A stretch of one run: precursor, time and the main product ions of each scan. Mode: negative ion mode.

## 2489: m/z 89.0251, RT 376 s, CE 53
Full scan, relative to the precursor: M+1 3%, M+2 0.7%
71.0139:3 87.0092:2 89.0250:100

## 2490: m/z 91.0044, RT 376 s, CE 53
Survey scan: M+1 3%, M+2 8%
58.3072:86 66.3738:100 75.2634:100

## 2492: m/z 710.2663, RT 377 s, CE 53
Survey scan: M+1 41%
59.0138:50 91.9720:46 91.9771:61 93.0355:58 113.0319:41 119.0513:100 143.0844:48 411.2236:49 417.1184:99

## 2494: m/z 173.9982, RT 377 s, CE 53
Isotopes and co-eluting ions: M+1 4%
57.6760:47 60.9896:46 63.3628:46 134.0204:100

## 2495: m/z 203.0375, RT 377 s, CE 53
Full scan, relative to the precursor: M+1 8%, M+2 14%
50.9936:30 68.0989:33 115.0222:97 203.0384:100

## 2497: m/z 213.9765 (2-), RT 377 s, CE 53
63.0240:17 65.0033:17 66.2239:9 79.9577:100 87.8475:13 87.8949:10 91.9757:20 102.6729:10 107.0157:15 117.0360:45 134.0209:27 160.5765:9 173.9984:31 203.0868:10 259.3740:11 268.0378:24 400.3384:10 406.0283:11

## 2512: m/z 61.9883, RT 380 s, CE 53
61.9883:100

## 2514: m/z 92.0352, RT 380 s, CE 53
59.9621:25 77.9139:25 92.0352:100

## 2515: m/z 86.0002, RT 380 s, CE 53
65.5233:21 86.0001:100

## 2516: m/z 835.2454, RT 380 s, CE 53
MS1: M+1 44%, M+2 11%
91.9743:41 93.0357:30 119.0517:100 121.0308:40 211.0873:29 211.7818:28 266.0385:31 417.1216:72 722.2466:30

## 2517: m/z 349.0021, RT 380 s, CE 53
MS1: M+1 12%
65.0032:40 91.9732:30 117.0359:100 149.0257:18 269.0453:89 285.1604:14 349.0027:31

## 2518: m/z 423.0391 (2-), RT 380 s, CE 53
75.6026:77 104.8801:87 202.8076:91 212.8184:85 214.7222:87 301.9788:89 353.2276:100 408.0848:83 448.5543:95 774.9703:89

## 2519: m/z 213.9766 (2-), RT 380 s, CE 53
58.3614:45 66.5907:35 68.5240:46 70.6152:40 79.5432:39 79.9577:62 87.2143:39 91.9747:100 94.3136:48 110.8308:40 117.0357:47 134.0204:54 160.7339:41 164.5086:54 171.1085:42 173.9994:43 198.5762:41 243.9437:43

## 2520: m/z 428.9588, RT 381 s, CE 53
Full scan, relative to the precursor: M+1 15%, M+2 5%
91.9758:64 106.8584:25 110.9117:25 117.0359:70 243.8789:30 269.0456:100 349.0008:46

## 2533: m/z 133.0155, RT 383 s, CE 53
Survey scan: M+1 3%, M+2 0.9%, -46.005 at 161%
71.0140:71 72.9934:23 89.0252:10 115.0052:100 133.0157:45

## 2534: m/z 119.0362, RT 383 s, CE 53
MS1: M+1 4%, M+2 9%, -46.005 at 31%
72.9931:51 75.0091:30 91.9749:28 107.1123:24 113.0994:22 119.0363:100

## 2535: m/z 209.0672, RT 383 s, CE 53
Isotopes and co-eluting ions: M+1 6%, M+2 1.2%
51.0033:74 61.1113:100 62.9142:78 66.1900:86 103.2549:87 198.4409:89

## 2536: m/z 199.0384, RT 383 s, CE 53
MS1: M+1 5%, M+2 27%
52.7331:76 73.9771:86 78.7442:82 80.2589:76 88.1296:77 102.0881:93 152.4908:89 177.8977:100

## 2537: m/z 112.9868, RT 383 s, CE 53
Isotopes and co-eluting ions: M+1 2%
53.5465:19 60.1312:24 63.6772:23 68.9958:100 69.0345:25 69.4064:21 70.7330:24 74.2904:25 91.7869:22

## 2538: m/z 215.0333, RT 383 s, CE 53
79.9577:100 117.0361:67 121.8950:43 134.0206:79 138.9160:46

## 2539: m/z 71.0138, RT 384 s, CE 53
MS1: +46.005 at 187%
58.2189:29 71.0139:100

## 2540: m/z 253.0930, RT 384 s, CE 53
66.0360:32 89.0251:100 111.1110:42 177.9294:41

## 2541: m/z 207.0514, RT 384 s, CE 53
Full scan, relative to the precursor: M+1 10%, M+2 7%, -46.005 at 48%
79.9579:100 86.9674:47 87.0089:52 165.0409:42

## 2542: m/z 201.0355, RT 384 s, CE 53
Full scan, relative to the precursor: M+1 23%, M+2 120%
50.8702:80 64.4271:76 65.7261:81 77.8402:100 95.8568:90 98.3234:93 121.0677:86

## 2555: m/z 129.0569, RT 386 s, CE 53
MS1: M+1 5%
63.3830:39 68.4302:43 71.8475:54 77.8183:45 84.9437:100 85.0300:45 85.3267:45 88.3802:48 112.1754:50

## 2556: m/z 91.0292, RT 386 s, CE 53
52.0829:18 53.5078:30 56.4151:18 58.4185:21 91.0294:100

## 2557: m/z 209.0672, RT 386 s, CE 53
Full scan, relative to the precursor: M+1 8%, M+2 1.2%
65.1197:83 66.6341:71 79.3842:82 152.3465:96 156.2554:85 158.6787:97 160.1776:100 173.6486:84

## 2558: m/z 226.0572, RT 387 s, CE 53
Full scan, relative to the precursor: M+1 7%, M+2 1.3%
61.9881:62 91.9721:75 91.9773:100 93.0699:60 129.0618:56 174.9092:58 183.0261:70

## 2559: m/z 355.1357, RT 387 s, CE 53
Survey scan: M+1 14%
61.9883:100 187.2391:27 215.0415:25 250.1710:32

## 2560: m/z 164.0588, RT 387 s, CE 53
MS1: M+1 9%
66.0098:25 66.0857:15 70.1034:16 79.9580:31 80.9652:18 91.9754:27 106.0298:63 149.0361:16 164.0590:100

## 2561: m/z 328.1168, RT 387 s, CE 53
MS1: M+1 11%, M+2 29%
67.9851:59 79.9142:55 98.9100:55 119.8763:53 141.0655:69 151.8318:60 231.2199:65 250.7992:61 292.1412:100 322.9586:63

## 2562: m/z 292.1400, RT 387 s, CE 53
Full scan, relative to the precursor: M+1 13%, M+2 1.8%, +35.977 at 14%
91.9726:100 96.9613:96 97.9717:74 127.9428:70 218.0426:68 276.0723:87

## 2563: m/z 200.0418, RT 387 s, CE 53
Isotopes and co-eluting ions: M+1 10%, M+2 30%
51.3192:74 55.5842:90 56.6812:82 67.4200:93 68.3144:92 91.9753:100

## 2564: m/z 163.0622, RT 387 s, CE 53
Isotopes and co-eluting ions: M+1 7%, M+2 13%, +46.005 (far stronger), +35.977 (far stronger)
59.0138:70 71.3453:36 85.3286:37 87.3981:39 101.0255:99 112.4311:39 163.0623:100

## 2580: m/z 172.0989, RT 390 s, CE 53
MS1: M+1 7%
50.0574:27 91.9747:47 110.0987:100 115.0779:76

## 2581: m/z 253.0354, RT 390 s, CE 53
59.0136:75 89.0252:100 91.9758:98 95.9781:52 118.9804:53

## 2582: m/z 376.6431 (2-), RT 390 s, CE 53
54.1995:21 54.6744:22 56.0066:20 56.0631:22 58.2068:23 62.6120:21 65.8866:22 68.5368:25 79.9577:100 120.2674:26 133.0310:34 158.0499:25 178.3897:29 213.8295:26 250.3699:25 329.1534:66 719.5463:30

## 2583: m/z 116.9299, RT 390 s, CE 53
73.0297:38 73.0333:12 91.9735:14 99.9268:100 109.8917:12 116.9299:85

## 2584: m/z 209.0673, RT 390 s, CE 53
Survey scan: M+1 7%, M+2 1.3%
59.1287:90 75.6852:92 88.3291:80 182.3595:100

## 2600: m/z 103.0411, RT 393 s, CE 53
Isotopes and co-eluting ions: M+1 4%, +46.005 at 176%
57.0343:38 59.0136:44 73.0297:44 75.9600:19 103.0415:100

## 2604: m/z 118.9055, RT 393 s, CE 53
55.0188:35 72.9931:87 75.0090:100 77.8930:33 91.9726:46 116.1434:38

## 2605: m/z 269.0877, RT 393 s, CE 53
50.8139:79 57.3237:82 61.5413:83 68.9622:97 111.9930:100

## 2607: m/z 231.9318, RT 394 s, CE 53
55.0097:78 62.1912:77 65.1168:72 66.7906:72 72.8661:70 73.1727:81 74.4429:74 76.6375:81 80.2701:79 112.7596:100

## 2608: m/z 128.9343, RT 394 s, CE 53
84.9439:100

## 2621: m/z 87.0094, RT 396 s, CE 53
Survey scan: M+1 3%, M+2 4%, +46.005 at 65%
52.2369:12 62.9695:12 74.9797:15 87.0093:100

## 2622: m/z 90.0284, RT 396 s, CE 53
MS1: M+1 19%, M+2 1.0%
53.2448:4 54.4150:3 56.7674:4 61.4833:3 69.4387:4 70.7913:4 90.0285:100

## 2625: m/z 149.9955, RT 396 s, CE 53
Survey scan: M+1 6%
91.9717:92 91.9776:100 111.9591:39 149.9951:85

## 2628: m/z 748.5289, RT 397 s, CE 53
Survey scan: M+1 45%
78.9594:100 91.9746:67 175.0786:15 193.1770:14 278.8577:16 334.0448:16 599.9880:17 748.5339:72

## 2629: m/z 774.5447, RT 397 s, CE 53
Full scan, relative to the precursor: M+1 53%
78.9592:100 91.9769:23 99.0930:9 132.0426:10 148.8462:10 360.7307:11 617.8671:11 663.7386:14 664.4288:11 774.5438:76

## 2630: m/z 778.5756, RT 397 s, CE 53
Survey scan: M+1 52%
78.9595:100 91.9717:32 91.9777:27 140.0135:21 144.0744:14 148.0096:14 169.8253:14 463.8229:15 470.3473:17 633.0808:15 715.7787:16 778.5762:81

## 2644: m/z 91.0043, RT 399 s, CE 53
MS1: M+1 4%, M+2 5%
90.3271:27 91.0294:100

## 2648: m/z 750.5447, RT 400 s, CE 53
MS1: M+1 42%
78.9593:100 91.9776:21 157.8727:13 206.0961:17

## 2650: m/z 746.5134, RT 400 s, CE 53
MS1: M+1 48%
52.9638:19 78.9595:100 81.9466:18 91.9773:60 102.0327:19 135.9761:22 746.5143:75

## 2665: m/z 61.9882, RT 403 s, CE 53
61.9883:100

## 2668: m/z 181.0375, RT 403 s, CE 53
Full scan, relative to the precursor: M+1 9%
69.0096:35 91.9752:33 92.0145:16 138.0318:29 181.0374:100

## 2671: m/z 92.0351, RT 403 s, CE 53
53.6993:24 65.3246:30 65.8384:27 66.0945:28 84.2144:32 92.0353:100

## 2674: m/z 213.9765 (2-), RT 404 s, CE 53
53.3990:4 55.2200:4 65.8994:4 67.1523:4 69.4778:4 79.9577:100 80.9565:5 87.5693:5 167.0503:6 173.9981:25 174.5010:11 211.0403:11 268.0376:33 269.0415:13

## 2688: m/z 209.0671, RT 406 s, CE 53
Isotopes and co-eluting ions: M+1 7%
79.9266:85 96.1181:93 138.7891:86 139.1739:100

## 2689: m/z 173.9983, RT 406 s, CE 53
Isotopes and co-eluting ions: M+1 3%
77.0260:9 77.9082:9 79.9577:100 91.9719:24 91.9780:13 105.9093:9

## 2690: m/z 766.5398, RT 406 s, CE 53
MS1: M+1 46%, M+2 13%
53.8851:21 56.8610:20 77.6762:21 78.9594:93 82.4475:19 105.8295:23 147.5376:21 174.7757:26 283.2642:36 292.5494:24 766.5413:100

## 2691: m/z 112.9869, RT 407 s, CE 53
53.3142:27 54.5353:26 57.7108:25 57.7524:33 66.9677:36 68.9958:100 91.5528:37

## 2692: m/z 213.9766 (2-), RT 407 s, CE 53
52.9579:9 58.9656:9 60.9770:9 61.6678:11 79.9577:100 81.9536:31 87.7391:9 91.9752:44 173.9984:23 176.9079:11 268.0384:51 269.0392:26 270.0421:16

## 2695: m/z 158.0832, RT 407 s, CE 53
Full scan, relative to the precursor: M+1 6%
66.4728:67 67.7117:76 72.3433:75 73.1514:72 91.9751:100 109.7465:80 142.3271:100

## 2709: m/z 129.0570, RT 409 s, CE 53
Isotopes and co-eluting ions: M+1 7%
51.2171:85 55.6967:77 68.5788:98 80.4351:85 80.4762:100 81.2972:100 83.6123:76 92.6837:95 107.1322:86

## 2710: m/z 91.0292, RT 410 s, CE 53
52.0273:15 72.6908:17 74.7777:16 82.1472:17 87.7222:20 91.0292:100

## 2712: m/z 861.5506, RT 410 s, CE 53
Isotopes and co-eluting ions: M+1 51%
78.9594:100 96.9705:6 152.9966:5 241.0127:5 279.2320:8 283.2640:11 861.5482:40

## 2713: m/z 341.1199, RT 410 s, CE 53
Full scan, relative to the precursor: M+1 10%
59.4548:62 69.3439:57 100.6177:77 121.7446:84 136.5306:76 179.3861:100 259.1048:75

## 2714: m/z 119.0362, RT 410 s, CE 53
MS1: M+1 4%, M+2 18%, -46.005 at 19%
60.1033:50 66.8982:53 71.5592:49 72.9933:50 76.3369:48 79.7378:45 89.5167:56 90.6271:52 104.7650:51 119.0361:100

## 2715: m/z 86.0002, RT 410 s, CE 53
50.4636:32 52.7807:25 58.8465:25 72.6190:29 86.0003:100

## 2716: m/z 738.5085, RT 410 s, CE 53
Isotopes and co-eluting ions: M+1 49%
78.9596:65 91.9771:100 168.2021:25 363.0947:41 738.5101:79

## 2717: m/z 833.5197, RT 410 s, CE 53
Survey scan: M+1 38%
78.9594:100 91.9763:23 96.9706:10 243.1481:6 255.2331:21 644.0687:7 833.5223:39

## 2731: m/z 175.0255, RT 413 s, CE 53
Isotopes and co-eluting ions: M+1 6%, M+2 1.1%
69.0348:21 87.0094:100 91.9746:16 133.0854:13

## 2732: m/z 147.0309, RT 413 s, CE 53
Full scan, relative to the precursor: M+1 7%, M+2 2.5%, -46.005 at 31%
57.0343:40 77.0687:41 85.0306:59 87.0096:100 118.8444:48 129.0212:63 147.0315:88

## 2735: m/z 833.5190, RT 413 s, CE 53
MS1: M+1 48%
78.9594:100 91.9773:12 96.9705:8 152.9977:4 181.0271:5 255.2332:11 279.2325:5 489.1360:4 549.6586:4 802.7098:5

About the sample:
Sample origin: Rattus norvegicus
MS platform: Thermo Q Exactive Orbitrap
Health: control (group housed)
Dose: 15 mg/kg/day
Treatment: fluoxetine
Time: 3 weeks treatment
Material: serum
Sample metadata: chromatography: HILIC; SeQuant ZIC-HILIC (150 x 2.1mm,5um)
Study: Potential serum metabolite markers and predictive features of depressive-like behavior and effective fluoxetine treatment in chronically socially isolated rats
